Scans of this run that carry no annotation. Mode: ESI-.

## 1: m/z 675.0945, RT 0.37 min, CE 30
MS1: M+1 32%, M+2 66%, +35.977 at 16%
(595.1404 100)

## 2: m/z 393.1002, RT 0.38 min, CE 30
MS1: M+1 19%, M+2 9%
(210.0699 4) | (212.0836 7) | (269.1536 68) | (313.1437 100)

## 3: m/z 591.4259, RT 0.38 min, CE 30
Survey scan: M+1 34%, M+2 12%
(243.1955 1) | (307.1562 2) | (335.1888 1) | (591.4265 100)

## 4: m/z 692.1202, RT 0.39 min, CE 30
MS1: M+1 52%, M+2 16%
(633.4025 1) | (692.1218 100)

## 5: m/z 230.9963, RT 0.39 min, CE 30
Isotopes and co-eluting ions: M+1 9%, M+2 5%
(122.0387 7) | (123.0458 22) | (151.0415 100)

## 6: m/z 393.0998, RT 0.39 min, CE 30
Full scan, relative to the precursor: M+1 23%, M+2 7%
(212.0839 6) | (269.1536 57) | (313.1429 100)

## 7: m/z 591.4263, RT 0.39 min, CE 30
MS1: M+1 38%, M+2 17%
(307.1555 2) | (335.1895 1) | (591.4245 100)

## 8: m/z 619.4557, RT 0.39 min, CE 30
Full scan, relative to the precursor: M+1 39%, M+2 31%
(243.1945 1) | (335.1860 1) | (607.4170 1) | (607.4391 1) | (619.4526 100)

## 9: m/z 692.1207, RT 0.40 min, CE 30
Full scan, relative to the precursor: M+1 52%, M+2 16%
(635.4547 1) | (648.1355 1) | (689.9166 1) | (692.1223 100)

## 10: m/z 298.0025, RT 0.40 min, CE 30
(96.9623 4) | (159.0333 6) | (218.0475 100)

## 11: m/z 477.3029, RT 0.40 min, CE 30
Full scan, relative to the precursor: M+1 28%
(96.9595 3) | (475.7888 1) | (477.3045 100)

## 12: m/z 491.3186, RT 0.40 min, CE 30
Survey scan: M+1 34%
(96.9603 2) | (491.3195 100)

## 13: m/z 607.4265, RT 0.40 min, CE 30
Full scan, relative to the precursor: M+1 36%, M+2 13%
(351.1863 1) | (607.4309 100)

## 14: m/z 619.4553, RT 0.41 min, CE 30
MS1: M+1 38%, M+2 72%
(243.1989 1) | (271.2294 1) | (335.1946 1) | (607.4257 2) | (607.4648 1) | (619.4538 100)

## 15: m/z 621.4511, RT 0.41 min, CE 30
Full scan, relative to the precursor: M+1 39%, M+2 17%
(337.1768 1) | (619.4622 1) | (621.4553 100)

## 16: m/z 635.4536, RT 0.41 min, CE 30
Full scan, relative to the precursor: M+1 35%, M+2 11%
(621.4466 1) | (635.4551 100)

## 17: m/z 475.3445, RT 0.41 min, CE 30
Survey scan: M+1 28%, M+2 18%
(96.9600 1) | (419.2657 1) | (475.3416 100)

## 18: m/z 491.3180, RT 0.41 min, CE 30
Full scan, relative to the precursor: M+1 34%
(96.9592 3) | (477.2909 1) | (491.3177 100)

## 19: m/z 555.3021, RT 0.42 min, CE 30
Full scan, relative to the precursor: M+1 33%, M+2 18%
(475.3445 100)

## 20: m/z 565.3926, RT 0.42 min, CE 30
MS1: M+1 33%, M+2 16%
(309.1501 2) | (475.3413 2) | (565.3906 100)

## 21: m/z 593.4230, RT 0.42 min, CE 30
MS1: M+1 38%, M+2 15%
(309.1507 1) | (337.1815 1) | (565.3976 1) | (593.4222 100)

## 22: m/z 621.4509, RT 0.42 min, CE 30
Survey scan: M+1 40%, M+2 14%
(337.1805 1) | (593.4174 3) | (621.4512 100)

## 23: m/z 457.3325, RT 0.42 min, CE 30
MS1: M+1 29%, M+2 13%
(96.9594 1) | (457.3339 100)

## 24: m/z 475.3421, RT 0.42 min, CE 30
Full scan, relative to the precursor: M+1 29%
(473.8394 1) | (475.3428 100)

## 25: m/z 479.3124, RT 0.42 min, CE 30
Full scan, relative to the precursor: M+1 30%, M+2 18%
(96.9595 5) | (475.3408 2) | (475.3702 1) | (479.3158 100)

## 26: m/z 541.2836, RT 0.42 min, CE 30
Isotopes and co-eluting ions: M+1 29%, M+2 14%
(461.3264 100)

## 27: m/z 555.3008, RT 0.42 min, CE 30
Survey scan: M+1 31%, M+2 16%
(475.3441 100)

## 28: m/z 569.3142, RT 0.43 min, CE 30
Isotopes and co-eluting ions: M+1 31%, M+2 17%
(489.3597 100)

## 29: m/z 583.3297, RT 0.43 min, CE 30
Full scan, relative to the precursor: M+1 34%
(503.3745 100)

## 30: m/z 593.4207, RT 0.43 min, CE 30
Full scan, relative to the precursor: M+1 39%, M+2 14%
(309.1488 1) | (337.1839 1) | (593.4216 100)

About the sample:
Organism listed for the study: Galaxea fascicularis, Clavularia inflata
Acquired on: ABI Sciex 6600 TripleTOF
This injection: material: whole coral holobiont; method: HILIC, negative mode; time: 72 h; treatment: heat stress (33 °C); chromatography: HILIC; ACQUITY UPLC BEH Amide (100 x 2.1mm,1.7um)
Study: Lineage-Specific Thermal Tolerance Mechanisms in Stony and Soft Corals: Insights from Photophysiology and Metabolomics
